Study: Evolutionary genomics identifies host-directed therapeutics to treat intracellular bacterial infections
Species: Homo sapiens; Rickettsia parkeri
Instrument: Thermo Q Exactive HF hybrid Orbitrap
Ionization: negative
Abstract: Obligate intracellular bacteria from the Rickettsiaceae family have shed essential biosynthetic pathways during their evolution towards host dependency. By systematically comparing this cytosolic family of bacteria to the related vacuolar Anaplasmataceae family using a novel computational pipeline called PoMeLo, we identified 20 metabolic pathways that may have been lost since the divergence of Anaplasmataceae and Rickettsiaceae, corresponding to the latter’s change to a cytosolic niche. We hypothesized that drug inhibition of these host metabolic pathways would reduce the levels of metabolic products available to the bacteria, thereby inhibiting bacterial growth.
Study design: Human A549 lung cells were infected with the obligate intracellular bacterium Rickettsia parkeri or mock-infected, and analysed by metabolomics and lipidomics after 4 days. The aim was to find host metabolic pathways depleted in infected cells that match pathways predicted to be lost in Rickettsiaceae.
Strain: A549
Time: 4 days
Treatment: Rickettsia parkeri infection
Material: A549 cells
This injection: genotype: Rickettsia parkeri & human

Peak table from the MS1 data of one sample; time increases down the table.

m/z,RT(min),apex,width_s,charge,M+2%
155.874,1.12,9.3e5,3,-,-
157.872,1.12,5.4e5,3,-,-
273.017,1.12,1.5e5,9,-,-
159.869,1.12,1.2e5,3,-,-
375.242,1.13,1.0e6,2,1,28
299.259,1.13,6.8e5,3,1,-
402.261,1.13,2.5e5,2,-,-
239.129,1.13,2.1e5,3,-,-
211.098,1.13,2.1e5,3,-,-
426.968,1.13,1.8e5,2,-,-
453.258,1.13,1.6e5,2,-,-
213.113,1.13,1.5e5,5,-,-
407.253,1.13,1.4e5,2,-,-
243.197,1.13,1.4e5,3,-,-
183.103,1.13,1.3e5,4,-,-
229.181,1.13,1.0e5,3,-,-
87.009,1.14,3.6e5,17,-,-
127.015,1.14,3.1e5,2,-,-
194.989,1.14,2.2e5,8,-,-
169.087,1.14,2.0e5,7,-,-
223.900,1.14,2.0e5,14,-,-
91.006,1.14,1.9e5,3,-,-
90.988,1.14,1.8e5,6,-,-
305.179,1.14,1.4e5,2,-,-
313.239,1.14,1.3e5,3,-,-
248.922,1.14,1.1e5,13,-,-
289.106,1.14,1.1e5,2,-,-
425.258,1.14,9.6e4,2,-,-
221.903,1.15,5.5e5,16,-,-
100.934,1.15,2.9e5,14,-,-
213.015,1.15,2.5e5,2,-,-
91.019,1.15,2.3e5,9,-,-
241.011,1.15,2.2e5,15,-,-
187.134,1.15,2.0e5,3,-,-
308.998,1.15,1.5e5,13,-,-
227.092,1.15,1.4e5,3,-,-
152.017,1.15,1.3e5,2,-,-
257.103,1.15,1.1e5,3,-,-
264.992,1.15,9.8e4,16,-,-
229.145,1.15,3.4e5,2,-,-
215.165,1.15,2.4e5,3,-,-
285.244,1.15,1.6e5,3,-,-
157.087,1.15,1.4e5,4,-,-
371.059,1.15,1.0e5,2,-,-
351.218,1.16,1.0e6,2,1,-
307.205,1.16,5.4e5,2,1,34
339.215,1.16,3.8e5,3,1,-
94.995,1.16,2.6e5,15,-,-
387.194,1.16,2.5e5,2,-,-
329.187,1.16,1.9e5,3,-,-
369.980,1.16,1.5e5,2,-,-
432.070,1.16,1.3e5,2,-,-
160.987,1.16,1.1e5,2,-,-
333.207,1.16,1.1e5,2,-,-
396.093,1.16,1.0e5,2,-,-
412.156,1.16,1.0e5,2,-,-
434.067,1.16,1.0e5,2,-,-
67.807,1.16,9.6e4,3,-,-
182.010,1.17,7.4e5,2,1,-
199.098,1.17,5.0e5,3,1,-
163.040,1.17,3.2e5,2,-,-
269.212,1.17,1.9e5,3,-,-
273.135,1.17,1.9e5,3,-,-
311.186,1.17,1.8e5,2,-,-
149.024,1.17,1.5e5,3,-,-
257.212,1.17,1.3e5,2,-,-
397.227,1.17,4.4e5,2,1,-
91.020,1.17,2.2e5,5,-,-
197.082,1.17,1.7e5,5,-,-
479.284,1.17,1.6e5,3,-,-
201.150,1.17,1.5e5,3,-,-
136.040,1.17,1.3e5,2,-,-
255.087,1.17,1.1e5,3,-,-
285.207,1.18,2.9e5,3,1,-
243.197,1.18,1.3e5,2,-,-
108.045,1.18,1.1e5,2,-,-
349.202,1.18,9.3e4,2,-,-
259.119,1.19,1.6e5,3,-,-
112.964,1.19,1.2e5,6,-,-
305.063,1.19,1.1e5,2,-,-
371.244,1.19,1.1e5,2,-,-
98.025,1.19,9.7e4,9,-,-
132.868,1.20,8.5e5,9,-,-
92.928,1.20,3.3e5,8,-,-
205.840,1.20,2.7e5,8,-,-
136.863,1.20,2.7e5,8,-,-
231.087,1.20,1.7e5,2,-,-
329.270,1.20,1.3e5,2,-,-
217.865,1.20,1.0e5,7,-,-
245.139,1.20,9.9e4,4,-,-
134.865,1.20,6.4e5,8,-,-
170.871,1.20,3.9e5,10,-,-
173.082,1.20,3.1e5,3,-,-
271.192,1.20,2.9e5,3,-,-
172.868,1.20,2.2e5,9,-,-
254.031,1.20,1.8e5,2,-,-
143.071,1.20,1.3e5,8,-,-
215.129,1.20,1.2e5,2,-,-
119.947,1.20,1.1e5,8,-,-
100.004,1.20,9.3e4,3,-,-
167.002,1.21,2.9e5,2,-,-
94.925,1.21,2.2e5,9,-,-
193.087,1.21,2.2e5,3,-,-
164.900,1.21,2.0e5,2,-,-
141.056,1.21,1.8e5,3,-,-
159.007,1.21,1.7e5,3,-,-
128.878,1.21,1.2e5,11,-,-
198.023,1.21,1.2e5,2,-,-
61.988,1.22,1.2e6,14,-,-
257.819,1.22,1.1e6,10,-,-
270.026,1.22,6.8e5,3,1,-
195.139,1.22,6.2e5,2,-,-
158.847,1.22,4.1e5,10,-,-
259.816,1.22,3.8e5,10,-,-
176.998,1.22,3.2e5,3,-,-
166.833,1.22,2.0e5,10,-,-
126.056,1.22,1.2e5,3,-,-
320.061,1.22,1.1e5,2,-,-
122.025,1.22,1.1e5,6,-,-
310.032,1.22,1.0e5,2,-,-
225.017,1.22,1.0e6,2,-,-
185.082,1.22,6.4e5,5,1,-
257.176,1.22,5.3e5,2,1,-
343.213,1.22,4.3e5,2,-,-
189.858,1.22,4.2e5,10,-,-
257.140,1.22,3.0e5,3,-,-
146.987,1.22,2.7e5,2,-,-
441.253,1.22,2.6e5,2,-,-
214.988,1.22,1.7e5,2,-,-
161.842,1.22,1.6e5,10,-,-
155.071,1.22,1.6e5,3,-,-
181.018,1.22,1.1e5,3,-,-
297.869,1.22,1.1e5,6,-,-
177.913,1.22,1.0e5,14,-,-
279.127,1.22,1.0e5,2,-,-
219.845,1.22,9.5e4,7,-,-
127.076,1.23,5.6e5,3,-,-
116.928,1.23,2.4e5,16,-,-
253.145,1.23,2.2e5,2,-,-
215.868,1.23,1.6e5,8,-,-
187.134,1.24,4.2e5,4,-,-
144.923,1.24,2.2e5,14,-,-
231.124,1.24,1.1e5,3,-,-
112.040,1.24,1.0e5,2,-,-
193.051,1.24,9.8e4,2,-,-
173.118,1.24,1.2e6,3,1,-
185.051,1.24,5.3e5,2,-,-
270.208,1.24,2.7e5,3,-,-
148.965,1.24,2.7e5,3,-,-
407.188,1.24,1.7e5,4,1,-
329.197,1.24,1.4e5,2,-,-
397.159,1.24,1.3e5,2,-,-
85.030,1.24,1.0e5,2,-,-
355.020,1.24,1.0e5,6,-,-
265.142,1.24,9.6e4,2,-,-
139.076,1.24,9.3e4,5,-,-
255.822,1.25,1.2e6,11,-,-
187.861,1.25,6.9e5,12,-,-
187.097,1.25,4.4e5,4,-,-
183.066,1.25,3.2e5,3,1,-
207.837,1.25,2.6e5,11,-,-
273.135,1.25,2.1e5,3,-,-
291.007,1.25,1.8e5,16,-,-
276.992,1.25,1.3e5,14,-,-
191.014,1.25,9.3e4,11,-,-
145.087,1.26,1.2e6,2,-,-
169.051,1.26,3.4e5,3,-,-
385.253,1.26,3.1e5,2,-,-
125.061,1.26,3.0e5,2,-,-
90.987,1.26,2.3e5,7,-,-
188.998,1.26,1.3e5,3,-,-
209.834,1.26,9.1e4,12,-,-
159.103,1.27,9.4e5,3,1,-
284.223,1.27,9.4e5,2,1,-
393.172,1.27,4.3e5,3,1,-
115.921,1.27,4.1e5,14,-,-
235.926,1.27,3.9e5,16,-,-
92.996,1.27,3.3e5,2,-,-
273.967,1.27,1.7e5,2,-,-
383.143,1.27,1.5e5,3,-,-
289.744,1.27,1.2e6,2,-,-
318.737,1.27,9.5e5,2,-,-
315.181,1.27,5.5e5,3,1,-
291.741,1.27,3.9e5,2,-,-
313.839,1.27,3.5e5,2,-,-
115.015,1.27,1.9e5,2,-,-
81.297,1.27,1.3e5,3,-,-
471.115,1.27,1.0e5,2,-,-
81.298,1.27,1.0e5,3,-,-
229.144,1.28,8.8e5,2,1,-
227.129,1.28,5.2e5,2,-,-
183.139,1.28,2.8e5,2,-,-
151.040,1.28,2.0e5,2,-,-
209.004,1.28,2.0e5,12,-,-
165.128,1.28,1.9e5,2,-,-
369.127,1.28,1.8e5,2,-,-
256.192,1.28,1.4e5,2,-,-
117.019,1.28,1.4e5,15,-,-
201.113,1.28,1.3e5,6,-,-
355.004,1.28,1.2e5,2,-,-
